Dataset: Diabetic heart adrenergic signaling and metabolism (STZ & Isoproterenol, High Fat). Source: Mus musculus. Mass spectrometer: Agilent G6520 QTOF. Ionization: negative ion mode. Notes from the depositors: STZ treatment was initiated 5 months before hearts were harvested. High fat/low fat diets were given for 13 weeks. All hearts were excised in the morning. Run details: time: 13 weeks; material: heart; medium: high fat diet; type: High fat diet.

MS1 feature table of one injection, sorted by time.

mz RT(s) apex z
780.523 249 2.0e3 1
850.526 249 1.4e3 -
573.391 249 1.2e3 -
442.116 249 1.2e3 -
333.200 250 3.8e3 -
1034.741 250 3.2e3 -
1058.740 250 2.5e3 1
657.551 250 2.3e3 -
353.193 250 1.4e3 -
1010.743 250 1.4e3 -
1112.946 250 1.3e3 -
1198.181 250 1.2e3 -
433.262 251 1.5e3 -
101.017 251 1.4e3 -
555.415 251 1.2e3 -
95.007 251 1.1e3 -
544.425 251 1.0e3 -
945.594 251 9.8e2 -
351.308 252 3.2e3 1
533.432 252 2.7e3 -
394.275 252 2.2e3 -
335.203 252 1.7e3 -
243.049 252 1.6e3 -
559.283 252 1.5e3 -
812.508 252 1.3e3 -
826.521 252 1.3e3 -
557.267 253 2.6e3 1
852.533 253 1.5e3 -
869.522 253 1.0e3 -
900.508 253 9.4e2 -
475.272 253 8.4e2 -
347.242 254 4.1e3 1
467.297 254 3.0e3 -
239.116 254 2.4e3 -
1174.177 254 2.4e3 1
556.256 254 2.1e3 -
537.295 254 1.6e3 -
195.127 254 1.4e3 -
874.474 254 1.2e3 -
853.524 254 9.2e2 -
271.101 255 2.8e3 -
205.184 255 2.2e3 -
897.599 255 2.1e3 1
661.371 255 1.5e3 1
198.062 256 2.3e3 -
165.018 256 1.1e3 -
721.453 256 1.1e3 -
219.029 256 9.8e2 -
271.213 257 4.4e3 1
174.020 257 1.6e3 -
361.076 257 1.1e3 -
807.957 257 1.0e3 -
208.058 257 9.4e2 -
533.265 258 3.2e3 1
247.156 258 2.3e3 -
332.250 258 1.8e3 -
479.155 258 1.1e3 -
85.023 259 2.1e3 -
93.027 259 1.6e3 -
357.187 259 1.3e3 -
302.204 259 1.2e3 -
325.291 260 4.0e3 1
323.242 260 3.4e3 1
255.120 260 2.9e3 -
211.069 260 1.9e3 -
1148.164 260 1.7e3 1
283.013 260 1.6e3 -
600.210 260 1.5e3 1
439.268 260 1.2e3 -
531.249 261 4.0e3 1
156.054 261 2.6e3 -
271.092 262 1.9e3 -
235.157 262 1.4e3 -
318.199 262 1.1e3 -
223.976 262 1.0e3 -
850.515 262 9.4e2 -
1146.146 262 8.8e2 -
59.009 263 4.2e3 -
359.205 263 1.8e3 -
123.999 263 1.4e3 -
567.222 263 1.3e3 -
172.946 263 1.2e3 -
764.511 263 1.0e3 1
599.207 264 2.8e3 -
123.997 264 1.5e3 -
1121.980 264 9.2e2 -
317.197 265 4.0e3 -
211.067 265 2.6e3 -
465.118 265 1.8e3 -
238.175 265 1.8e3 -
609.348 265 1.5e3 -
557.335 265 1.5e3 -
168.010 265 1.3e3 -
233.141 265 1.0e3 -
311.205 266 2.2e3 -
134.885 266 1.6e3 -
900.468 266 1.1e3 -
212.060 266 1.0e3 -
807.960 267 1.4e3 -
555.134 267 8.6e2 -
